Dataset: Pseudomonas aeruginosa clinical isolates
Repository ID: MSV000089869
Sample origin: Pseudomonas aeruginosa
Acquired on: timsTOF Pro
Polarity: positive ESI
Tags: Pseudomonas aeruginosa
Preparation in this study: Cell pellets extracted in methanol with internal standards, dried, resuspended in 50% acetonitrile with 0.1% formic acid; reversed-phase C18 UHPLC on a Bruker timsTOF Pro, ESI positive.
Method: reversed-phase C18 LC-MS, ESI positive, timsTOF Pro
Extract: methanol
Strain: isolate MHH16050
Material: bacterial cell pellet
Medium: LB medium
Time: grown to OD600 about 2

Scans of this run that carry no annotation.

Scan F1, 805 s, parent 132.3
productMz = 86.6 | rel_int = 1000; productMz = 69.7 | rel_int = 275; productMz = 88.5 | rel_int = 119; productMz = 73.7 | rel_int = 62; productMz = 57.8 | rel_int = 57; productMz = 91.5 | rel_int = 46

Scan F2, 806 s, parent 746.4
productMz = 228.9 | rel_int = 1000; productMz = 70.7 | rel_int = 743; productMz = 187.9 | rel_int = 471; productMz = 301.0 | rel_int = 235; productMz = 398.6 | rel_int = 215; productMz = 210.9 | rel_int = 182; productMz = 229.9 | rel_int = 144; productMz = 440.2 | rel_int = 87; productMz = 272.9 | rel_int = 86; productMz = 132.3 | rel_int = 83;
productMz = 211.0 | rel_int = 63; productMz = 638.6 | rel_int = 62; productMz = 84.6 | rel_int = 60; productMz = 86.6 | rel_int = 57; productMz = 139.2 | rel_int = 57; productMz = 151.1 | rel_int = 57; productMz = 183.0 | rel_int = 56; productMz = 130.3 | rel_int = 53

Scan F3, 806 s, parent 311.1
productMz = 208.9 | rel_int = 1000; productMz = 236.9 | rel_int = 479; productMz = 57.8 | rel_int = 399; productMz = 109.4 | rel_int = 228; productMz = 209.9 | rel_int = 197; productMz = 153.1 | rel_int = 194; productMz = 237.9 | rel_int = 174; productMz = 101.4 | rel_int = 142; productMz = 65.7 | rel_int = 140; productMz = 71.7 | rel_int = 140;
productMz = 250.6 | rel_int = 128; productMz = 70.7 | rel_int = 122; productMz = 180.9 | rel_int = 122; productMz = 208.9 | rel_int = 105; productMz = 166.0 | rel_int = 97; productMz = 190.9 | rel_int = 94; productMz = 198.8 | rel_int = 94; productMz = 184.8 | rel_int = 80

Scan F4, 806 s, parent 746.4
productMz = 187.9 | rel_int = 1000; productMz = 228.9 | rel_int = 579; productMz = 70.7 | rel_int = 573; productMz = 183.0 | rel_int = 450; productMz = 272.9 | rel_int = 450; productMz = 301.0 | rel_int = 251; productMz = 205.9 | rel_int = 219; productMz = 399.7 | rel_int = 184; productMz = 513.2 | rel_int = 184; productMz = 440.2 | rel_int = 172;
productMz = 398.6 | rel_int = 170; productMz = 161.0 | rel_int = 135; productMz = 160.0 | rel_int = 132; productMz = 188.9 | rel_int = 114; productMz = 396.5 | rel_int = 114; productMz = 273.9 | rel_int = 111; productMz = 164.0 | rel_int = 99; productMz = 548.6 | rel_int = 96

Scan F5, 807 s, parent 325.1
productMz = 279.9 | rel_int = 1000; productMz = 167.0 | rel_int = 489; productMz = 168.0 | rel_int = 202; productMz = 232.8 | rel_int = 157; productMz = 155.1 | rel_int = 132; productMz = 166.0 | rel_int = 132; productMz = 184.9 | rel_int = 124; productMz = 280.9 | rel_int = 118; productMz = 140.2 | rel_int = 112; productMz = 266.6 | rel_int = 93;
productMz = 220.9 | rel_int = 90; productMz = 295.9 | rel_int = 87; productMz = 310.0 | rel_int = 87; productMz = 85.6 | rel_int = 81; productMz = 253.0 | rel_int = 79; productMz = 242.8 | rel_int = 76; productMz = 214.7 | rel_int = 70; productMz = 190.9 | rel_int = 67

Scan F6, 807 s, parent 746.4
productMz = 70.7 | rel_int = 1000; productMz = 187.9 | rel_int = 794; productMz = 228.9 | rel_int = 667; productMz = 160.0 | rel_int = 280; productMz = 398.6 | rel_int = 256; productMz = 301.0 | rel_int = 205; productMz = 102.5 | rel_int = 172; productMz = 71.7 | rel_int = 138; productMz = 228.8 | rel_int = 138; productMz = 72.7 | rel_int = 135;
productMz = 88.6 | rel_int = 131; productMz = 561.8 | rel_int = 128; productMz = 579.9 | rel_int = 125; productMz = 210.9 | rel_int = 121; productMz = 228.9 | rel_int = 121; productMz = 188.9 | rel_int = 118; productMz = 84.6 | rel_int = 111; productMz = 98.5 | rel_int = 111

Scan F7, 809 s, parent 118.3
productMz = 72.7 | rel_int = 1000; productMz = 55.8 | rel_int = 531; productMz = 111.3 | rel_int = 133; productMz = 118.3 | rel_int = 127; productMz = 63.7 | rel_int = 106; productMz = 91.5 | rel_int = 80; productMz = 61.7 | rel_int = 71; productMz = 57.2 | rel_int = 59; productMz = 73.2 | rel_int = 50

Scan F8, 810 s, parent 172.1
productMz = 172.1 | rel_int = 1000; productMz = 102.5 | rel_int = 442; productMz = 88.6 | rel_int = 347; productMz = 132.2 | rel_int = 318; productMz = 88.5 | rel_int = 289; productMz = 67.7 | rel_int = 167; productMz = 106.4 | rel_int = 157; productMz = 132.1 | rel_int = 138; productMz = 116.4 | rel_int = 124; productMz = 130.2 | rel_int = 114;
productMz = 159.1 | rel_int = 114; productMz = 71.7 | rel_int = 103; productMz = 89.5 | rel_int = 103; productMz = 55.8 | rel_int = 91; productMz = 83.6 | rel_int = 87; productMz = 58.8 | rel_int = 85; productMz = 56.8 | rel_int = 81; productMz = 72.7 | rel_int = 81

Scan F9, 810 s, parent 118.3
productMz = 72.7 | rel_int = 1000; productMz = 55.8 | rel_int = 309; productMz = 68.6 | rel_int = 118; productMz = 100.5 | rel_int = 92

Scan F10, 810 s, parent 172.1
productMz = 172.1 | rel_int = 1000; productMz = 88.6 | rel_int = 719; productMz = 102.5 | rel_int = 238; productMz = 71.7 | rel_int = 158; productMz = 57.8 | rel_int = 153; productMz = 144.1 | rel_int = 121; productMz = 67.7 | rel_int = 117; productMz = 132.2 | rel_int = 104; productMz = 100.5 | rel_int = 95; productMz = 72.7 | rel_int = 89;
productMz = 109.4 | rel_int = 88; productMz = 148.1 | rel_int = 87; productMz = 130.2 | rel_int = 83; productMz = 152.1 | rel_int = 69; productMz = 75.7 | rel_int = 56; productMz = 69.7 | rel_int = 55; productMz = 118.3 | rel_int = 54; productMz = 55.8 | rel_int = 50

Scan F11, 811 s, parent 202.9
productMz = 184.9 | rel_int = 1000; productMz = 202.9 | rel_int = 657; productMz = 185.9 | rel_int = 192; productMz = 82.6 | rel_int = 147; productMz = 102.4 | rel_int = 137; productMz = 77.6 | rel_int = 112; productMz = 155.1 | rel_int = 101; productMz = 130.2 | rel_int = 67; productMz = 130.2 | rel_int = 66; productMz = 86.6 | rel_int = 62;
productMz = 89.5 | rel_int = 62; productMz = 120.3 | rel_int = 55; productMz = 129.2 | rel_int = 55; productMz = 155.1 | rel_int = 55; productMz = 157.1 | rel_int = 53; productMz = 52.8 | rel_int = 47; productMz = 105.4 | rel_int = 46; productMz = 118.3 | rel_int = 43

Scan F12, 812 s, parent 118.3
productMz = 72.7 | rel_int = 1000; productMz = 55.8 | rel_int = 371; productMz = 73.6 | rel_int = 157; productMz = 86.5 | rel_int = 143; productMz = 72.7 | rel_int = 131; productMz = 91.5 | rel_int = 129; productMz = 58.8 | rel_int = 103; productMz = 68.7 | rel_int = 69; productMz = 73.7 | rel_int = 46; productMz = 79.2 | rel_int = 46;
productMz = 73.2 | rel_int = 43; productMz = 73.1 | rel_int = 40

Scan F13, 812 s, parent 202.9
productMz = 184.9 | rel_int = 1000; productMz = 202.9 | rel_int = 224; productMz = 185.9 | rel_int = 83; productMz = 82.6 | rel_int = 50; productMz = 144.2 | rel_int = 42

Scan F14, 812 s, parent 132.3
productMz = 86.6 | rel_int = 1000; productMz = 69.7 | rel_int = 184; productMz = 70.7 | rel_int = 180; productMz = 91.5 | rel_int = 143; productMz = 105.4 | rel_int = 129; productMz = 62.8 | rel_int = 125; productMz = 91.4 | rel_int = 125; productMz = 81.6 | rel_int = 103; productMz = 87.6 | rel_int = 103; productMz = 105.4 | rel_int = 92;
productMz = 89.7 | rel_int = 59

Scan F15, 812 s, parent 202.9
productMz = 184.9 | rel_int = 1000; productMz = 202.9 | rel_int = 242; productMz = 77.6 | rel_int = 125; productMz = 104.4 | rel_int = 79; productMz = 75.6 | rel_int = 78; productMz = 158.1 | rel_int = 75; productMz = 105.4 | rel_int = 74; productMz = 130.2 | rel_int = 74; productMz = 82.6 | rel_int = 65; productMz = 78.6 | rel_int = 63;
productMz = 147.1 | rel_int = 63; productMz = 65.7 | rel_int = 59; productMz = 145.1 | rel_int = 56; productMz = 183.9 | rel_int = 56; productMz = 167.0 | rel_int = 53; productMz = 132.2 | rel_int = 52; productMz = 168.0 | rel_int = 52; productMz = 160.1 | rel_int = 45

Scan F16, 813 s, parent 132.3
productMz = 86.6 | rel_int = 1000; productMz = 69.7 | rel_int = 170; productMz = 119.2 | rel_int = 137; productMz = 57.8 | rel_int = 114; productMz = 56.8 | rel_int = 95; productMz = 132.3 | rel_int = 95; productMz = 87.6 | rel_int = 64; productMz = 91.5 | rel_int = 62

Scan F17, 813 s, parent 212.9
productMz = 212.9 | rel_int = 1000; productMz = 169.0 | rel_int = 404; productMz = 170.0 | rel_int = 344; productMz = 144.2 | rel_int = 158; productMz = 140.1 | rel_int = 146; productMz = 212.8 | rel_int = 143; productMz = 197.9 | rel_int = 134; productMz = 79.6 | rel_int = 131; productMz = 116.3 | rel_int = 128; productMz = 139.2 | rel_int = 125;
productMz = 144.1 | rel_int = 125; productMz = 171.0 | rel_int = 122; productMz = 99.5 | rel_int = 119; productMz = 57.8 | rel_int = 112; productMz = 106.4 | rel_int = 112; productMz = 72.7 | rel_int = 106; productMz = 198.9 | rel_int = 97; productMz = 111.3 | rel_int = 88

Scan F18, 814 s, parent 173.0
productMz = 173.0 | rel_int = 1000; productMz = 106.4 | rel_int = 66; productMz = 116.3 | rel_int = 65; productMz = 91.5 | rel_int = 59; productMz = 104.4 | rel_int = 46; productMz = 102.4 | rel_int = 45; productMz = 68.7 | rel_int = 42; productMz = 88.5 | rel_int = 40; productMz = 77.6 | rel_int = 37; productMz = 128.2 | rel_int = 37;
productMz = 109.4 | rel_int = 32; productMz = 118.3 | rel_int = 32; productMz = 154.1 | rel_int = 32; productMz = 173.0 | rel_int = 32; productMz = 88.6 | rel_int = 31; productMz = 132.2 | rel_int = 28; productMz = 144.1 | rel_int = 28; productMz = 117.3 | rel_int = 26

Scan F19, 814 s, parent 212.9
productMz = 212.9 | rel_int = 1000; productMz = 170.0 | rel_int = 618; productMz = 169.0 | rel_int = 587; productMz = 197.9 | rel_int = 317; productMz = 155.1 | rel_int = 158; productMz = 135.0 | rel_int = 137; productMz = 57.8 | rel_int = 121; productMz = 112.4 | rel_int = 106; productMz = 198.9 | rel_int = 106; productMz = 184.0 | rel_int = 96;
productMz = 145.1 | rel_int = 90; productMz = 142.1 | rel_int = 78; productMz = 198.0 | rel_int = 43

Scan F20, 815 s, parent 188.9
productMz = 188.9 | rel_int = 1000; productMz = 171.0 | rel_int = 224; productMz = 91.5 | rel_int = 112; productMz = 118.3 | rel_int = 109; productMz = 117.3 | rel_int = 68; productMz = 169.0 | rel_int = 61; productMz = 172.0 | rel_int = 54; productMz = 170.0 | rel_int = 48; productMz = 168.0 | rel_int = 47; productMz = 116.3 | rel_int = 44;
productMz = 143.2 | rel_int = 42; productMz = 89.5 | rel_int = 40; productMz = 128.6 | rel_int = 37; productMz = 145.2 | rel_int = 35; productMz = 125.3 | rel_int = 33; productMz = 90.5 | rel_int = 32; productMz = 80.6 | rel_int = 31; productMz = 170.0 | rel_int = 31

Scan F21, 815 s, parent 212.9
productMz = 212.9 | rel_int = 1000; productMz = 169.0 | rel_int = 669; productMz = 170.0 | rel_int = 500; productMz = 197.9 | rel_int = 181; productMz = 143.1 | rel_int = 125; productMz = 143.0 | rel_int = 110; productMz = 144.2 | rel_int = 108; productMz = 152.5 | rel_int = 98; productMz = 121.3 | rel_int = 93; productMz = 166.0 | rel_int = 88;
productMz = 212.9 | rel_int = 86; productMz = 102.4 | rel_int = 83; productMz = 125.3 | rel_int = 83; productMz = 85.5 | rel_int = 78; productMz = 77.6 | rel_int = 74; productMz = 93.5 | rel_int = 71; productMz = 140.2 | rel_int = 71; productMz = 144.1 | rel_int = 56

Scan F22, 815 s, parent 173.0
productMz = 173.0 | rel_int = 1000; productMz = 106.4 | rel_int = 183; productMz = 130.2 | rel_int = 108; productMz = 105.4 | rel_int = 77; productMz = 144.1 | rel_int = 76; productMz = 118.3 | rel_int = 74; productMz = 117.3 | rel_int = 56; productMz = 69.7 | rel_int = 53; productMz = 115.3 | rel_int = 49; productMz = 116.4 | rel_int = 49;
productMz = 91.4 | rel_int = 46; productMz = 81.6 | rel_int = 43; productMz = 109.4 | rel_int = 43; productMz = 77.6 | rel_int = 39; productMz = 150.1 | rel_int = 38; productMz = 82.6 | rel_int = 33; productMz = 90.5 | rel_int = 33; productMz = 132.2 | rel_int = 33

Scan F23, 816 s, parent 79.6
productMz = 64.7 | rel_int = 1000; productMz = 79.6 | rel_int = 419; productMz = 61.8 | rel_int = 195; productMz = 47.8 | rel_int = 75; productMz = 73.6 | rel_int = 70; productMz = 62.8 | rel_int = 43

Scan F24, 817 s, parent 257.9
productMz = 172.0 | rel_int = 1000; productMz = 257.9 | rel_int = 842; productMz = 173.0 | rel_int = 199; productMz = 185.9 | rel_int = 176; productMz = 258.0 | rel_int = 155; productMz = 57.7 | rel_int = 131; productMz = 79.6 | rel_int = 131; productMz = 107.4 | rel_int = 128; productMz = 116.3 | rel_int = 116; productMz = 132.2 | rel_int = 101;
productMz = 160.1 | rel_int = 98; productMz = 234.7 | rel_int = 98; productMz = 67.7 | rel_int = 80; productMz = 130.2 | rel_int = 80; productMz = 166.0 | rel_int = 74; productMz = 216.7 | rel_int = 68; productMz = 86.9 | rel_int = 62; productMz = 224.8 | rel_int = 54

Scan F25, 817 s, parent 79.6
productMz = 64.7 | rel_int = 1000; productMz = 79.6 | rel_int = 326; productMz = 63.7 | rel_int = 316; productMz = 49.8 | rel_int = 199; productMz = 47.8 | rel_int = 108; productMz = 60.7 | rel_int = 92; productMz = 66.2 | rel_int = 80; productMz = 61.8 | rel_int = 44

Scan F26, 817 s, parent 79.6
productMz = 64.7 | rel_int = 1000; productMz = 79.6 | rel_int = 302; productMz = 62.8 | rel_int = 122; productMz = 61.8 | rel_int = 118; productMz = 49.8 | rel_int = 50; productMz = 47.8 | rel_int = 40

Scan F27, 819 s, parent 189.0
productMz = 189.0 | rel_int = 1000; productMz = 171.0 | rel_int = 462; productMz = 169.0 | rel_int = 89; productMz = 77.6 | rel_int = 78; productMz = 118.3 | rel_int = 78; productMz = 116.3 | rel_int = 65; productMz = 91.5 | rel_int = 55; productMz = 117.3 | rel_int = 51; productMz = 89.5 | rel_int = 50; productMz = 65.7 | rel_int = 50;
productMz = 143.2 | rel_int = 42; productMz = 120.3 | rel_int = 41; productMz = 105.4 | rel_int = 40; productMz = 68.7 | rel_int = 37; productMz = 142.2 | rel_int = 35; productMz = 103.4 | rel_int = 31; productMz = 78.6 | rel_int = 30; productMz = 172.0 | rel_int = 29

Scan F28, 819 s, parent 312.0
productMz = 167.0 | rel_int = 1000; productMz = 265.9 | rel_int = 752; productMz = 140.1 | rel_int = 340; productMz = 168.0 | rel_int = 180; productMz = 194.9 | rel_int = 168; productMz = 296.1 | rel_int = 146; productMz = 193.9 | rel_int = 100; productMz = 72.7 | rel_int = 81; productMz = 184.9 | rel_int = 76; productMz = 119.3 | rel_int = 65;
productMz = 182.0 | rel_int = 59; productMz = 115.3 | rel_int = 58; productMz = 266.9 | rel_int = 58; productMz = 199.9 | rel_int = 56; productMz = 312.0 | rel_int = 56; productMz = 208.9 | rel_int = 54; productMz = 252.8 | rel_int = 54; productMz = 154.1 | rel_int = 53

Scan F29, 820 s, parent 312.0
productMz = 167.0 | rel_int = 1000; productMz = 265.9 | rel_int = 514; productMz = 140.1 | rel_int = 471; productMz = 184.9 | rel_int = 207; productMz = 72.7 | rel_int = 181; productMz = 194.9 | rel_int = 170; productMz = 266.9 | rel_int = 140; productMz = 168.0 | rel_int = 134; productMz = 193.9 | rel_int = 116; productMz = 141.1 | rel_int = 99;
productMz = 296.2 | rel_int = 87; productMz = 194.9 | rel_int = 52; productMz = 94.5 | rel_int = 47; productMz = 213.8 | rel_int = 43; productMz = 129.2 | rel_int = 42; productMz = 188.8 | rel_int = 41

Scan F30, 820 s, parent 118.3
productMz = 72.7 | rel_int = 1000; productMz = 55.8 | rel_int = 249; productMz = 72.7 | rel_int = 131; productMz = 59.8 | rel_int = 118; productMz = 57.8 | rel_int = 115; productMz = 73.7 | rel_int = 115; productMz = 101.3 | rel_int = 84; productMz = 63.7 | rel_int = 68
